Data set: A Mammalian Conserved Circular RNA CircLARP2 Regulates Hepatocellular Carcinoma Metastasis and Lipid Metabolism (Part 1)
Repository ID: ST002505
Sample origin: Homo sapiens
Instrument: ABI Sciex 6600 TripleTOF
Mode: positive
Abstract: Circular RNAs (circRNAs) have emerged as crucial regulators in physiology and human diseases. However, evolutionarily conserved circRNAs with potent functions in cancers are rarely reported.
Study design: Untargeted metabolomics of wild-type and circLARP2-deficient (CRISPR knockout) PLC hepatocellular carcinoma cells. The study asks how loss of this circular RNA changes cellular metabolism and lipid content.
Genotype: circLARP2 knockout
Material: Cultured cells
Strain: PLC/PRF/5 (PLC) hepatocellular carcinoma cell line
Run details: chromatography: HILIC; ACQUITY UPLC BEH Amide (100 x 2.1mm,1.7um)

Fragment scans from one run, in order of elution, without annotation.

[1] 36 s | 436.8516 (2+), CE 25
strong (>30%): 90.9769 220.9339 288.9214
medium (5-30%): 80.9482 82.9455
weak (<5%): 87.6587 94.4566 111.3385 174.6245 216.3080 230.0608 231.2380 297.2175 356.4928

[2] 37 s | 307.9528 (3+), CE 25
strong (>30%): 90.9769
medium (5-30%): 91.9799 100.7845 121.2377 172.9110 202.8940 219.0611 220.9060 221.2443 224.8960 225.9121 226.8930 238.9141 239.9077 240.9019 242.9082 243.9223 244.9034 258.8940 262.8864 266.9289 273.1334 284.9388 285.0059 290.1813 325.8747 539.8595

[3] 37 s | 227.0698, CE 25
strong (>30%): 84.9600 90.9769
medium (5-30%): 102.9705 125.9862 143.9965 158.9637 163.0274 167.0124
weak (<5%): 125.0960 162.0071

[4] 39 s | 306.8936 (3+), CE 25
strong (>30%): 90.9770
medium (5-30%): 158.9640 216.8992 238.9069 260.8875 289.1790

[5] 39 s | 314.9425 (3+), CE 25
strong (>30%): 203.1271 246.8598 250.9005 259.1898 268.9108
medium (5-30%): 80.9482 90.9768 139.1115 164.9203 178.9575 184.8888 185.1167 224.9220 232.8909 246.9459 264.8690 273.9171 280.2344 287.8858 291.9275 298.2470 310.9575
weak (<5%): 121.1014 132.9874 149.0958 206.9114 222.9043 249.9342 268.8806 279.2343 286.9219 292.9479 333.9745 356.5047 645.7850 791.5552

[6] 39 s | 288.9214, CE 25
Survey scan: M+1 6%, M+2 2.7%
strong (>30%): 90.9769 220.9341

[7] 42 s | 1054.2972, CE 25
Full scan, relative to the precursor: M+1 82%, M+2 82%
strong (>30%): 90.9770 225.0435 239.0944 299.0604 355.0691 359.0290
medium (5-30%): 80.9483 83.0003 91.0578 158.9630 167.0546 221.0833 281.0511 308.8943 326.6555 414.1301 415.0366 429.0867 525.0822

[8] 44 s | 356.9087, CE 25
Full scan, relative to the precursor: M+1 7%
strong (>30%): 90.9769 220.9340 288.9211
weak (<5%): 158.9635 328.8618

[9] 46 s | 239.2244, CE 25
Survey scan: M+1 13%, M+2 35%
strong (>30%): 102.1279

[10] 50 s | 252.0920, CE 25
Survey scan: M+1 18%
strong (>30%): 252.0919
medium (5-30%): 194.0219 207.0947 237.0687
weak (<5%): 188.0291 211.0524 235.0797

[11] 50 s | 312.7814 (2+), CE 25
strong (>30%): 160.0342 176.0405 176.0657 177.0690
medium (5-30%): 80.9483 162.0497 177.0422 181.0095 245.0825 271.2264
weak (<5%): 108.9486

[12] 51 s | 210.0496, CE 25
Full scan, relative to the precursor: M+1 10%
strong (>30%): 210.0497
weak (<5%): 106.0864 146.0187

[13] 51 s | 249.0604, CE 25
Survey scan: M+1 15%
strong (>30%): 249.0604
weak (<5%): 112.8960 117.9875 118.0864

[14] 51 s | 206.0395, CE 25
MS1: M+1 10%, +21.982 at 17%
strong (>30%): 189.0736 206.0395
medium (5-30%): 147.0637 174.0135
weak (<5%): 80.9483 85.0288 146.0604 160.0950 188.0294 188.0701

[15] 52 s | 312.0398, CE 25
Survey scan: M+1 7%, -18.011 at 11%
strong (>30%): 176.0654
medium (5-30%): 176.0412

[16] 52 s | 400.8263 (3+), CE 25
strong (>30%): 265.0344 298.1367
medium (5-30%): 162.0500 180.0032 192.0397 194.0218 248.0265 249.0605 309.1134 333.0861
weak (<5%): 112.8955 206.8942 216.9228 248.0878

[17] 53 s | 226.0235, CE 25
strong (>30%): 90.9770 211.1226
medium (5-30%): 158.9638 184.1327 226.0244
weak (<5%): 138.1276 184.0942

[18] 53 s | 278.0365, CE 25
strong (>30%): 210.0497
medium (5-30%): 186.1846 209.9954 234.0384
weak (<5%): 187.1081 210.0158 230.2109 261.1325

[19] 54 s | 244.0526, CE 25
strong (>30%): 176.0654 226.1790
medium (5-30%): 146.1172 176.0092 176.0407 184.1329 226.0679
weak (<5%): 106.9507 132.1017 180.1744

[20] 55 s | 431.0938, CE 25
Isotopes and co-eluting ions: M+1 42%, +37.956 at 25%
strong (>30%): 274.0981 431.0937
medium (5-30%): 181.0644 210.0496 216.1227 217.1258 226.9508 257.0953 273.0904
weak (<5%): 90.9770 158.9636 176.0657

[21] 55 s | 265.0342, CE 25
strong (>30%): 122.0712
medium (5-30%): 144.0475 265.0338

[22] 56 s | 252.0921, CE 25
strong (>30%): 252.0920
medium (5-30%): 207.0947 237.0686

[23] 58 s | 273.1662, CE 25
strong (>30%): 228.1953 232.0136

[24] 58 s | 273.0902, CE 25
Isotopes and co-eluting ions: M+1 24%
strong (>30%): 273.0901
weak (<5%): 228.1958 232.0135

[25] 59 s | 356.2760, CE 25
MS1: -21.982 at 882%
strong (>30%): 356.2758

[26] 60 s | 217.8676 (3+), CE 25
strong (>30%): 85.0287 106.0862 159.0648 200.2007

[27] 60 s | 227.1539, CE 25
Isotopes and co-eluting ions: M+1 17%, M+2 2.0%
strong (>30%): 184.0990 227.1504
medium (5-30%): 185.1073 212.1258

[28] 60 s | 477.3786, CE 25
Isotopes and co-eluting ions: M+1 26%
strong (>30%): 102.1279

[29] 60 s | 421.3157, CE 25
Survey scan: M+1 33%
strong (>30%): 376.2582
weak (<5%): 421.3163

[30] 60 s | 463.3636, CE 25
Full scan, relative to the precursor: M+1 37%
strong (>30%): 88.1123

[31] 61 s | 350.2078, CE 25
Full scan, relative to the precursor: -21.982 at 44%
strong (>30%): 350.2127
weak (<5%): 80.9482 90.9769 96.9222 109.1013 120.0037 122.9252 135.9770 151.0954 151.9511 164.0294 171.1199 176.0402 176.0653 184.0994 210.0154 244.2271 258.2424 258.2702 288.2531 291.7864 315.2704 333.2774

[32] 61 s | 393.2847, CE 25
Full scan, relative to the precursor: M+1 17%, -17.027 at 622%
strong (>30%): 376.2584

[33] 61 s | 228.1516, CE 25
strong (>30%): 185.1025
medium (5-30%): 175.1478 184.0991 186.1105
weak (<5%): 95.0858 109.1013 193.1582 213.1292

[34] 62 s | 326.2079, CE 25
strong (>30%): 116.0529
medium (5-30%): 80.9482 88.0219 89.0598 112.8956 122.9243 200.0403 200.8617 291.1955 291.2303 308.2962 309.1887 326.2085
weak (<5%): 81.0700 109.1012 120.0030 133.1007 135.1163 145.1215 184.8896 213.9142 308.2598

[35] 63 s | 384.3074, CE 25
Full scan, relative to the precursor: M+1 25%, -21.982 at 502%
strong (>30%): 384.3073

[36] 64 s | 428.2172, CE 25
strong (>30%): 172.1151 428.2195
medium (5-30%): 116.0529

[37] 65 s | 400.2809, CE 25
strong (>30%): 400.2820
medium (5-30%): 359.1818
weak (<5%): 80.9481 90.9769 112.8956 120.0033 232.1152 265.0352 382.3185

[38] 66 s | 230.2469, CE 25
strong (>30%): 230.2472
weak (<5%): 212.2369

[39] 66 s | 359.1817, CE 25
strong (>30%): 359.1817
weak (<5%): 359.3710

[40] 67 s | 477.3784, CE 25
strong (>30%): 102.1279
